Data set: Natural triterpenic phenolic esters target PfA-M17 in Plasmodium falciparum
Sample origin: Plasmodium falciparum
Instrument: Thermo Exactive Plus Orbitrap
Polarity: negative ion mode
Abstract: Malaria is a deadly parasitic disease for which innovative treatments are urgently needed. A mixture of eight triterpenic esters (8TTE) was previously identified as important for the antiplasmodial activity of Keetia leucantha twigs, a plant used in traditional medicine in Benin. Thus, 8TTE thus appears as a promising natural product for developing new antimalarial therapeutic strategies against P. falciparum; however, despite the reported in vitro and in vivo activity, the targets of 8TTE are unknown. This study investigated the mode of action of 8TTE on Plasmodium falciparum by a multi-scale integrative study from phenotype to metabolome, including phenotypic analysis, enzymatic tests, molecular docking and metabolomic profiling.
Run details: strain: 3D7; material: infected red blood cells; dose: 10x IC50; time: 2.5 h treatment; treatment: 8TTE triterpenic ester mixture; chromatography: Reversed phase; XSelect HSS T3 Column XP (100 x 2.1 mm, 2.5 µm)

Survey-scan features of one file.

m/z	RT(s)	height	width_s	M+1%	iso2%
327.264	1237	5.4e5	6	-	-
447.359	1237	4.2e5	4	-	-
485.276	1237	3.7e5	4	-	-
390.263	1238	1.9e6	4	20	13
307.238	1238	1.6e6	6	22	-
407.267	1238	1.1e6	5	-	-
459.298	1238	1.1e6	15	-	-
477.314	1238	9.9e5	5	22	-
443.311	1238	6.7e5	49	-	-
743.587	1238	6.1e5	3	-	-
741.572	1238	5.8e5	4	54	-
476.317	1238	5.2e5	5	-	-
363.241	1238	4.5e5	5	-	-
361.261	1238	3.6e6	4	19	29
433.306	1238	2.6e6	5	22	-
388.224	1238	1.7e6	4	22	30
258.206	1238	1.6e6	5	14	-
439.352	1238	1.5e6	10	27	-
724.545	1238	1.0e6	4	39	-
440.300	1238	8.3e5	6	-	-
413.336	1238	8.3e5	6	-	-
457.399	1238	7.0e5	11	32	-
362.245	1238	5.7e5	5	-	-
279.162	1238	5.4e5	4	-	-
432.310	1238	4.8e5	5	-	-
697.581	1238	4.6e5	3	-	-
388.248	1238	4.2e5	4	-	-
464.299	1238	3.8e5	10	-	-
795.618	1238	3.7e5	3	-	-
445.305	1239	1.1e6	10	26	-
637.477	1240	6.5e5	4	-	-
377.264	1240	5.1e5	4	-	-
610.513	1240	4.7e5	4	-	-
656.519	1240	4.5e5	4	-	-
392.285	1240	3.9e5	6	-	-
414.332	1241	3.6e6	6	25	-
354.311	1241	2.1e6	5	22	-
390.288	1241	1.3e6	6	-	-
636.493	1241	4.5e5	7	-	-
357.238	1242	2.6e6	5	17	-
346.239	1242	2.0e6	5	15	-
390.246	1242	1.8e6	4	-	-
311.167	1242	1.7e6	8	21	-
452.384	1242	1.2e6	6	26	-
389.250	1242	8.8e5	5	-	-
638.508	1242	4.5e5	11	-	-
569.451	1242	4.5e5	3	-	-
379.259	1242	1.6e6	6	21	-
439.279	1242	1.3e6	5	27	-
655.487	1242	1.1e6	3	43	-
354.263	1243	3.1e6	5	21	-
415.352	1243	1.1e6	8	24	-
360.274	1243	4.7e5	7	-	-
406.235	1243	9.5e5	5	23	29
449.337	1243	4.9e5	26	-	-
626.509	1243	3.7e5	5	-	-
269.222	1244	1.2e6	5	-	-
568.467	1244	1.1e6	4	34	-
466.363	1244	1.0e6	5	26	-
353.199	1244	9.0e5	4	-	-
654.503	1244	8.9e5	7	39	-
324.253	1244	8.9e5	7	-	-
428.347	1244	5.4e5	11	-	-
470.358	1244	5.2e5	10	-	-
430.363	1244	1.3e6	7	26	-
412.287	1244	6.9e5	13	-	-
691.571	1244	4.0e5	4	-	-
370.342	1244	3.7e5	7	-	-
389.262	1245	1.2e6	5	-	-
293.186	1245	7.7e5	4	-	-
695.602	1245	3.7e5	4	-	-
449.300	1245	3.7e6	5	24	-
341.280	1245	3.5e6	7	20	-
567.483	1245	3.0e6	4	35	-
625.524	1245	1.3e6	4	37	-
344.258	1245	1.1e6	5	-	-
319.214	1245	1.0e6	4	-	-
485.277	1245	8.2e5	5	-	-
481.362	1245	8.0e5	12	32	-
621.529	1245	6.3e5	4	-	-
388.266	1245	6.1e5	5	-	-
637.524	1245	6.0e5	4	48	-
566.451	1245	4.6e5	6	-	-
512.404	1245	4.4e5	6	-	-
707.566	1245	4.1e5	5	-	-
479.347	1245	4.0e5	69	-	-
397.305	1246	3.9e6	11	24	-
450.345	1246	2.1e6	6	-	-
336.253	1246	1.9e6	6	22	-
377.256	1246	1.8e6	6	17	27
373.261	1246	1.4e6	7	20	32
474.389	1246	1.2e6	7	35	-
379.295	1246	9.0e5	21	25	-
569.498	1246	8.0e5	3	38	-
430.326	1246	6.8e5	9	-	-
698.613	1246	6.5e5	4	53	-
452.342	1246	5.9e5	6	-	-
510.389	1246	4.4e5	12	-	-
459.306	1246	3.7e5	4	-	-
498.425	1247	7.5e5	7	32	-
373.305	1247	6.5e5	6	-	-
414.368	1247	6.3e5	7	-	-
705.550	1247	5.6e5	4	-	-
321.230	1247	4.7e5	4	-	-
334.238	1247	3.1e6	6	22	-
451.353	1247	1.3e6	11	30	-
493.363	1247	8.2e5	11	25	-
285.253	1247	6.2e5	6	-	-
448.304	1247	5.2e5	4	-	-
419.290	1248	1.5e6	42	-	-
455.347	1248	1.4e6	19	30	-
413.373	1248	1.2e6	10	28	-
380.279	1248	1.1e6	8	-	-
457.282	1248	9.8e5	6	25	28
320.258	1248	5.6e5	6	-	-
652.535	1248	4.7e5	6	-	-
356.235	1248	4.3e5	5	-	-
542.451	1248	3.8e5	17	-	-
481.326	1248	2.7e6	6	28	-
387.285	1248	2.1e6	7	18	-
392.243	1248	1.3e6	6	27	-
414.285	1248	1.2e6	8	23	-
327.264	1248	9.6e5	8	22	-
363.241	1248	8.8e5	7	20	28
374.305	1248	8.5e5	11	30	-
397.225	1248	5.4e5	4	-	-
335.210	1248	5.1e5	8	-	-
316.227	1249	3.7e5	8	-	-
385.342	1250	1.2e6	8	27	-
445.306	1251	1.6e6	5	29	22
456.342	1251	8.7e5	6	-	-
391.331	1251	3.8e5	7	-	-
404.267	1251	2.7e6	5	-	-
451.316	1251	1.9e6	15	28	-
377.279	1251	1.5e6	9	23	-
266.211	1251	1.1e6	8	16	-
424.342	1251	9.2e5	7	25	-
406.264	1251	8.1e5	5	-	-
470.366	1251	7.3e5	6	-	-
306.243	1251	5.8e5	6	-	-
438.332	1251	5.2e5	6	-	-
391.295	1251	5.1e5	26	-	-
723.561	1251	4.9e5	3	-	-
595.441	1251	4.7e5	4	-	-
346.249	1251	4.6e5	7	-	-
554.524	1251	4.6e5	10	-	-
740.588	1251	4.5e5	3	-	-
297.242	1251	4.5e5	7	-	-
473.394	1251	3.7e5	9	-	-
453.332	1252	3.7e6	6	26	-
433.306	1252	2.2e6	5	20	-
526.457	1252	1.9e6	11	35	-
482.358	1252	1.1e6	10	28	-
332.222	1252	8.4e5	12	-	-
250.144	1252	8.2e5	4	-	-
458.314	1252	7.4e5	8	-	-
422.337	1252	7.3e5	10	27	-
335.233	1252	3.7e5	6	-	-
407.326	1252	3.5e6	8	27	-
447.306	1252	1.5e6	5	-	-
391.272	1252	1.2e6	7	17	-
323.269	1252	6.5e5	10	-	-
359.246	1252	4.4e5	6	-	-
443.303	1253	2.7e6	7	28	27
342.264	1253	2.7e6	6	19	-
429.331	1253	2.4e6	6	25	-
355.295	1253	2.3e6	11	21	-
263.212	1253	6.4e5	6	-	-
445.290	1253	4.6e5	6	-	-
634.477	1253	4.1e5	7	-	-
443.383	1254	2.1e6	6	27	-
373.269	1254	1.0e6	6	20	-
405.287	1254	5.3e5	12	-	-
421.378	1254	8.0e5	15	28	-
362.269	1254	5.5e5	7	-	-
430.279	1255	3.9e6	5	27	-
431.302	1255	7.1e5	7	-	-
305.211	1256	7.1e5	8	-	-
295.238	1256	5.3e5	6	-	-
403.316	1256	4.3e5	6	-	-
471.261	1256	4.3e5	5	-	-
347.269	1256	3.8e5	13	-	-
440.347	1256	3.8e5	14	-	-
435.285	1256	1.7e6	5	27	43
810.525	1256	9.7e5	51	46	-
417.287	1256	7.0e5	10	30	-
294.242	1256	6.9e5	7	-	-
786.525	1256	5.2e5	68	46	-
436.316	1256	4.3e5	8	-	-
405.274	1256	3.7e5	13	-	-
568.503	1257	2.2e6	10	39	-
376.261	1257	2.1e6	5	23	-
461.321	1257	1.0e6	8	26	-
262.180	1257	9.4e5	6	-	-
381.311	1257	6.6e5	20	-	-
330.219	1257	5.9e5	6	-	-
267.195	1257	4.7e5	10	-	-
440.311	1257	4.2e5	6	-	-
340.284	1257	3.8e5	6	-	-
343.259	1257	2.5e6	6	20	-
483.378	1257	1.7e6	5	32	-
499.373	1257	1.3e6	6	26	-
455.383	1257	1.0e6	8	27	-
429.368	1257	6.3e5	6	-	-
382.295	1257	5.4e5	8	-	-
459.334	1257	5.1e5	5	-	-
468.342	1257	4.1e5	20	-	-
417.295	1257	3.8e5	8	-	-
512.441	1258	9.7e5	16	-	-
344.279	1258	5.9e5	5	-	-
283.274	1259	8.6e5	7	19	-
475.329	1259	8.1e5	5	-	-
369.311	1259	8.0e5	21	23	-
471.346	1259	7.3e5	5	31	-
390.288	1259	7.3e5	5	-	-
353.316	1259	5.6e5	6	-	-
325.183	1260	1.7e6	7	17	-
414.332	1260	7.6e5	7	20	-
429.323	1260	5.5e5	7	-	-
378.246	1260	5.4e5	5	-	-
405.310	1260	9.8e5	7	27	-
297.253	1260	4.4e5	8	-	-
441.287	1261	6.8e5	6	47	31
297.242	1261	6.4e5	6	-	-
472.329	1261	6.3e5	6	-	-
252.232	1261	6.2e5	5	-	-
460.366	1261	4.5e5	7	-	-
424.389	1261	3.9e5	8	-	-
484.410	1261	2.0e6	7	29	-
393.347	1261	1.4e6	7	26	-
496.373	1261	8.2e5	7	28	-
374.264	1262	1.0e6	5	-	-
436.352	1262	4.3e5	8	-	-
337.285	1263	3.7e6	7	21	-
399.357	1263	2.2e6	7	26	-
373.261	1263	1.9e6	6	-	-
334.285	1263	1.4e6	7	20	-
319.226	1263	1.1e6	7	-	-
448.305	1263	8.0e5	5	24	-
477.368	1263	7.7e5	14	28	-
285.225	1263	7.1e5	6	-	-
321.253	1263	4.1e5	7	-	-
323.233	1263	3.9e5	6	-	-
497.357	1263	3.9e5	43	-	-
596.571	1264	6.4e5	9	39	-
387.321	1264	5.9e5	5	-	-
713.576	1265	5.4e5	4	42	-
447.334	1265	1.6e6	7	26	23
568.430	1265	1.1e6	7	35	-
457.363	1265	9.7e5	7	29	-
367.295	1266	1.9e6	6	20	-
755.659	1266	1.7e6	5	50	12
380.279	1266	8.3e5	6	23	-
307.274	1266	4.1e5	5	-	-
475.390	1266	1.9e6	5	25	-
519.397	1266	5.1e5	6	-	-
499.337	1266	4.9e5	7	-	-
384.274	1267	3.6e6	5	23	-
474.394	1267	4.1e5	5	-	-
365.279	1267	3.3e6	6	22	-
445.318	1268	1.0e6	10	30	27
369.274	1269	3.3e6	6	-	-
263.164	1269	2.9e6	7	17	-
429.295	1269	2.0e6	7	22	-
409.342	1269	1.1e6	13	26	-
384.253	1269	9.8e5	5	25	-
444.342	1269	4.3e5	8	-	-
405.251	1269	4.3e5	6	-	-
485.357	1270	1.5e6	8	26	-
461.314	1270	6.4e5	7	23	-
498.353	1270	5.0e5	14	-	-
272.222	1270	3.3e6	5	17	-
311.221	1270	5.8e5	5	-	-
430.279	1271	2.9e6	5	25	-
428.336	1271	9.0e5	5	26	-
454.352	1271	4.4e5	7	-	-
376.261	1271	3.4e6	5	21	-
443.383	1271	1.4e6	6	29	-
647.392	1271	1.3e6	7	44	12
471.346	1271	1.2e6	5	29	-
340.284	1271	1.1e6	5	20	-
618.385	1271	8.7e5	11	-	-
493.326	1271	8.0e5	6	27	-
320.222	1271	4.1e5	9	-	-
474.345	1271	3.9e5	10	-	-
375.264	1271	3.8e5	6	-	-
455.311	1272	1.0e6	13	25	-
407.326	1272	3.3e6	5	26	-
391.272	1272	2.0e6	5	22	30
443.303	1272	1.6e6	5	24	30
486.389	1273	1.3e6	28	30	-
399.358	1273	1.2e6	5	26	-
353.316	1273	6.6e5	6	24	-
290.211	1273	6.1e5	5	-	-
495.378	1273	5.4e5	7	33	-
441.368	1273	4.2e5	27	31	-
321.253	1273	4.2e5	7	-	-
413.337	1274	2.2e6	6	24	-
393.311	1274	1.3e6	7	25	-
469.399	1274	6.5e5	12	29	-
342.263	1274	5.4e5	6	-	-
368.327	1274	2.2e6	7	22	-
424.342	1275	1.6e6	7	27	-
368.279	1275	9.6e5	12	25	-
470.358	1275	6.4e5	8	26	-
469.435	1276	3.1e6	8	31	5
399.285	1276	2.0e6	6	22	-
465.331	1277	3.6e6	6	28	-
404.303	1277	2.3e6	7	-	-
617.382	1277	2.1e6	11	-	-
431.310	1277	1.9e6	5	23	-
371.290	1277	1.7e6	5	21	-
407.267	1277	8.2e5	5	19	27
406.300	1277	6.8e5	7	27	-
428.319	1277	4.7e5	11	34	-
403.272	1278	4.5e5	9	-	-
425.300	1278	3.5e6	5	26	-
290.175	1278	7.7e5	5	16	-
672.185	1278	4.1e5	10	42	-
401.256	1278	4.0e5	5	-	-
785.670	1278	3.8e5	3	45	-
632.170	1279	4.0e6	8	40	7
646.185	1279	3.4e6	8	42	8
471.346	1279	1.2e6	5	31	-
519.397	1279	1.1e6	7	-	-
485.430	1279	4.1e5	6	26	-
316.227	1279	4.1e5	11	-	-
378.336	1279	4.1e5	8	29	-
790.122	1279	3.8e5	10	48	-
439.352	1279	7.2e5	7	26	-
306.242	1280	5.5e5	5	19	-
474.394	1280	1.3e6	6	-	-
346.238	1280	1.1e6	7	15	-
373.261	1280	7.9e5	8	25	-
827.753	1280	7.4e5	5	57	-
837.701	1280	6.8e5	5	53	-
518.400	1280	5.2e5	6	-	-
339.198	1280	5.2e5	7	-	-
423.321	1281	3.8e6	7	26	-
412.317	1281	1.2e6	6	20	-
457.399	1281	3.7e5	9	-	-
495.342	1282	1.8e6	6	30	-
405.311	1282	5.6e5	9	26	-
392.275	1283	2.0e6	2	-	-
507.378	1283	4.1e5	9	28	-
769.675	1284	2.5e6	6	51	14
401.337	1284	1.2e6	12	24	-
640.524	1284	5.1e5	7	34	-
395.326	1284	3.9e5	9	-	-
339.300	1285	1.1e6	8	-	-
424.352	1285	5.0e5	7	25	-
399.321	1285	2.4e6	7	25	-
473.321	1285	1.1e6	4	23	-
642.540	1285	6.2e5	4	47	-
711.597	1285	5.7e5	4	40	-
497.393	1285	5.2e5	6	29	-
360.274	1285	4.4e5	6	-	-
747.515	1285	3.9e5	37	47	-
582.446	1286	3.8e6	5	34	6
286.237	1286	1.3e6	6	18	-
418.289	1286	1.1e6	6	-	-
445.326	1286	8.6e5	7	24	-
297.253	1286	7.7e5	4	17	-
515.404	1286	6.2e5	5	22	-
529.383	1286	5.4e5	6	-	-
647.392	1286	5.4e5	5	-	-
459.342	1286	4.4e5	6	-	-
481.362	1287	1.1e6	11	30	-
349.248	1287	5.0e5	6	-	-
295.237	1287	4.5e5	5	-	-
356.294	1287	4.2e5	5	-	-
346.258	1288	7.0e5	7	18	-
411.358	1288	2.9e6	8	25	-
427.374	1289	1.0e6	3	36	-
383.290	1289	9.2e5	7	24	-
423.358	1289	7.6e5	6	24	-
851.752	1289	4.9e5	4	56	-
386.290	1289	6.4e5	12	26	-
459.334	1289	5.3e5	6	27	26
823.758	1290	5.0e5	5	50	-
855.784	1291	3.4e6	4	54	16
488.409	1291	3.1e6	6	-	-
533.412	1291	2.3e6	6	29	-
532.416	1291	1.1e6	6	-	-
839.753	1291	9.1e5	6	56	-
479.383	1291	5.2e5	9	27	-
503.421	1291	5.1e5	6	31	-
509.391	1291	4.2e5	7	-	-
384.253	1291	7.9e5	5	25	-
370.258	1291	5.3e5	5	-	-
492.404	1291	5.0e5	12	-	-
460.352	1291	4.4e5	7	27	-
441.404	1291	4.2e5	5	-	-
272.222	1292	1.3e6	5	14	-
471.342	1292	8.1e5	6	26	-
269.247	1292	4.0e5	9	-	-
526.456	1293	2.6e6	10	32	5
373.269	1293	1.2e6	5	21	10
338.269	1293	1.2e6	6	21	-
266.211	1293	7.6e5	6	17	-
